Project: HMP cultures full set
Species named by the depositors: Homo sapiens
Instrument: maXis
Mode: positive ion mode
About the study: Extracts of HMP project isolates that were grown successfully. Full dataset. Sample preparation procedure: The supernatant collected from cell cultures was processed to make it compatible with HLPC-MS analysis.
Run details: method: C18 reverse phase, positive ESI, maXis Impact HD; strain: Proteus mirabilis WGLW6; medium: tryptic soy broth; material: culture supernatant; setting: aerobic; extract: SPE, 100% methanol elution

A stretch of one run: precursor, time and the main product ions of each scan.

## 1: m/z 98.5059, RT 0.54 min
<peaks>
85.998 <13>
86.998 <100>
88.018 <12>
90.939 <16>
95.005 <8>
95.024 <15>
96.003 <84>
</peaks>

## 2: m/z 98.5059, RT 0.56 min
<peaks>
85.995 <13>
86.997 <45>
96.002 <100>
</peaks>

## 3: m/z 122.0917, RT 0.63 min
<peaks>
79.048 <11>
84.952 <5>
103.047 <5>
105.063 <100>
105.087 <3>
106.069 <3>
107.946 <4>
122.093 <23>
</peaks>

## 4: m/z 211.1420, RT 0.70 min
<peaks>
84.952 <3>
86.091 <6>
98.055 <8>
114.086 <9>
118.936 <3>
127.082 <3>
129.929 <4>
138.048 <3>
138.124 <3>
139.126 <8>
146.958 <3>
151.038 <3>
153.060 <6>
154.068 <10>
164.981 <4>
170.964 <2>
171.111 <3>
176.985 <2>
183.127 <5>
183.148 <14>
209.000 <4>
211.145 <100>
</peaks>

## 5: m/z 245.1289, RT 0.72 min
<peaks>
85.019 <12>
85.059 <7>
110.066 <13>
120.073 <25>
138.955 <11>
147.032 <8>
154.068 <13>
156.115 <7>
185.041 <11>
186.054 <9>
190.020 <11>
193.006 <9>
197.130 <6>
204.017 <11>
211.010 <7>
211.086 <10>
212.937 <9>
217.138 <15>
228.980 <6>
239.999 <5>
245.127 <100>
</peaks>

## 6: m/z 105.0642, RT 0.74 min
<peaks>
75.017 <14>
84.008 <17>
88.927 <12>
103.055 <12>
105.064 <100>
</peaks>

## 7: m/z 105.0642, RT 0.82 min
<peaks>
95.044 <6>
103.045 <7>
105.063 <100>
</peaks>

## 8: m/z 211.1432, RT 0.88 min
<peaks>
81.030 <3>
86.088 <12>
87.092 <2>
99.051 <3>
114.085 <2>
118.974 <3>
120.979 <2>
137.058 <1>
138.073 <2>
138.125 <2>
140.151 <1>
151.031 <1>
154.070 <4>
155.155 <2>
160.896 <2>
183.149 <5>
211.141 <100>
</peaks>

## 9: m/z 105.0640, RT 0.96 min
<peaks>
77.028 <6>
79.047 <19>
90.010 <7>
91.004 <10>
105.065 <100>
</peaks>

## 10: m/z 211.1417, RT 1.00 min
<peaks>
86.089 <16>
87.092 <3>
98.055 <7>
114.086 <4>
131.033 <4>
131.922 <2>
138.125 <3>
150.121 <3>
151.145 <4>
154.069 <6>
155.149 <5>
162.007 <3>
167.141 <3>
171.110 <3>
183.147 <9>
201.917 <3>
205.978 <4>
211.143 <100>
</peaks>

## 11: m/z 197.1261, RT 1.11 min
<peaks>
90.942 <3>
98.041 <3>
100.073 <3>
124.108 <12>
136.915 <3>
154.069 <13>
157.095 <3>
169.129 <6>
170.939 <2>
174.967 <2>
176.011 <2>
180.095 <3>
187.963 <3>
197.127 <100>
</peaks>

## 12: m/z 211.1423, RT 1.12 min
<peaks>
84.036 <3>
86.090 <12>
90.901 <1>
97.059 <4>
98.056 <2>
114.089 <2>
133.073 <2>
138.123 <2>
143.993 <4>
151.066 <4>
155.147 <4>
162.002 <2>
179.024 <2>
182.139 <3>
183.149 <9>
194.115 <2>
211.141 <100>
</peaks>

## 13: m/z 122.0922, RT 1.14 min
<peaks>
100.932 <1>
103.056 <2>
105.064 <100>
106.061 <3>
113.964 <4>
122.092 <23>
</peaks>

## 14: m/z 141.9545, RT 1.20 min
<peaks>
83.010 <19>
84.037 <12>
84.955 <22>
88.925 <12>
90.942 <100>
97.024 <23>
97.964 <12>
100.936 <18>
108.952 <24>
110.010 <16>
112.959 <12>
113.060 <12>
113.103 <11>
113.955 <27>
115.937 <16>
116.961 <13>
119.014 <16>
128.955 <13>
131.969 <61>
136.943 <12>
137.023 <12>
141.954 <20>
</peaks>

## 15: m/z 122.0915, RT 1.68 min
<peaks>
79.048 <11>
103.030 <4>
103.048 <4>
105.064 <100>
122.091 <27>
</peaks>

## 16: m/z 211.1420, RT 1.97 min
<peaks>
86.090 <3>
97.059 <3>
98.050 <10>
114.089 <8>
115.091 <4>
116.909 <3>
125.068 <3>
125.977 <2>
138.122 <7>
140.105 <4>
143.991 <2>
149.935 <2>
153.062 <2>
154.071 <6>
155.154 <13>
166.982 <3>
183.143 <10>
193.059 <2>
211.143 <100>
</peaks>

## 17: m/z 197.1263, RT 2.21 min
<peaks>
74.928 <4>
84.075 <4>
100.070 <10>
109.055 <5>
124.105 <8>
137.094 <4>
141.142 <6>
147.014 <3>
153.141 <5>
154.071 <9>
155.070 <4>
159.023 <6>
165.907 <5>
169.131 <11>
170.129 <5>
180.092 <5>
197.126 <100>
</peaks>

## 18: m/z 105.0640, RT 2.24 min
<peaks>
79.012 <13>
84.952 <5>
103.044 <18>
105.064 <100>
</peaks>

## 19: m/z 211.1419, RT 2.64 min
<peaks>
86.088 <13>
90.896 <1>
113.026 <2>
114.089 <2>
115.067 <1>
123.043 <2>
127.082 <2>
138.122 <2>
143.995 <1>
146.999 <3>
154.070 <3>
161.020 <1>
164.103 <2>
165.132 <2>
166.120 <1>
167.150 <2>
182.993 <1>
183.012 <2>
183.145 <7>
187.025 <2>
195.110 <2>
211.142 <100>
</peaks>

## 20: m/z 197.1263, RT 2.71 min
<peaks>
86.088 <2>
98.071 <2>
100.071 <9>
113.063 <3>
124.106 <10>
151.119 <2>
152.064 <3>
154.070 <7>
167.038 <2>
169.132 <11>
170.109 <4>
174.966 <3>
176.020 <3>
178.969 <1>
197.126 <100>
</peaks>

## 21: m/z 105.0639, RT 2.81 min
<peaks>
79.046 <12>
81.026 <10>
103.049 <6>
105.065 <100>
</peaks>

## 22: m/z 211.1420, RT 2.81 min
<peaks>
86.076 <4>
86.089 <9>
98.049 <3>
114.086 <6>
123.037 <2>
126.115 <3>
130.994 <3>
138.121 <5>
143.991 <2>
149.931 <3>
154.079 <4>
156.117 <2>
167.154 <3>
175.040 <4>
178.011 <3>
183.144 <13>
183.170 <4>
184.170 <4>
208.865 <2>
211.141 <100>
</peaks>

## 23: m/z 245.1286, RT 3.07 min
<peaks>
82.019 <9>
88.065 <13>
98.052 <12>
100.068 <14>
101.056 <14>
120.077 <21>
121.073 <15>
128.057 <11>
144.970 <16>
153.065 <16>
154.065 <12>
160.073 <12>
161.006 <12>
169.051 <12>
185.046 <23>
215.912 <10>
219.054 <12>
226.174 <13>
226.216 <69>
228.220 <20>
236.097 <14>
245.126 <100>
</peaks>

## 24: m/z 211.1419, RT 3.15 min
<peaks>
86.088 <9>
90.897 <2>
98.054 <11>
99.057 <3>
109.070 <2>
135.094 <3>
138.126 <5>
150.928 <2>
153.067 <3>
154.070 <14>
155.147 <3>
155.166 <3>
155.972 <3>
161.999 <2>
183.145 <11>
191.075 <3>
193.126 <3>
194.111 <3>
201.004 <4>
203.013 <3>
209.120 <5>
211.142 <100>
</peaks>

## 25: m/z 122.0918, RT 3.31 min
<peaks>
77.029 <9>
98.998 <3>
103.046 <4>
105.064 <100>
106.069 <5>
112.015 <6>
116.975 <6>
</peaks>

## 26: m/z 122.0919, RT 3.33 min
<peaks>
79.047 <12>
90.942 <3>
97.021 <3>
103.050 <8>
105.064 <100>
106.068 <8>
107.005 <5>
109.029 <2>
122.092 <32>
</peaks>

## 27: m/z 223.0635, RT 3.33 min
<peaks>
92.057 <25>
115.003 <30>
137.005 <23>
151.023 <24>
152.025 <17>
153.976 <23>
163.024 <23>
170.032 <17>
177.978 <21>
180.081 <23>
191.001 <32>
194.995 <23>
195.984 <20>
196.977 <43>
198.954 <21>
207.031 <90>
208.033 <28>
208.110 <17>
209.002 <95>
209.038 <19>
210.008 <48>
223.063 <100>
</peaks>

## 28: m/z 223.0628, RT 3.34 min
<peaks>
114.997 <9>
118.999 <5>
139.070 <6>
152.949 <6>
161.038 <5>
162.056 <6>
163.072 <7>
165.036 <6>
167.943 <5>
183.008 <6>
186.132 <7>
189.018 <6>
190.995 <20>
193.002 <5>
207.035 <26>
207.200 <7>
208.044 <9>
209.010 <21>
209.945 <5>
214.989 <6>
219.020 <6>
223.064 <100>
</peaks>

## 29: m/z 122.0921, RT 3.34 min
<peaks>
79.049 <5>
103.050 <9>
105.065 <100>
106.068 <5>
122.093 <24>
</peaks>

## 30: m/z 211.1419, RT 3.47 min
<peaks>
85.091 <4>
86.091 <24>
96.038 <4>
98.052 <10>
114.086 <8>
125.038 <4>
138.124 <10>
183.145 <9>
183.168 <6>
185.093 <4>
193.917 <4>
194.115 <4>
194.133 <5>
209.125 <4>
211.141 <100>
</peaks>
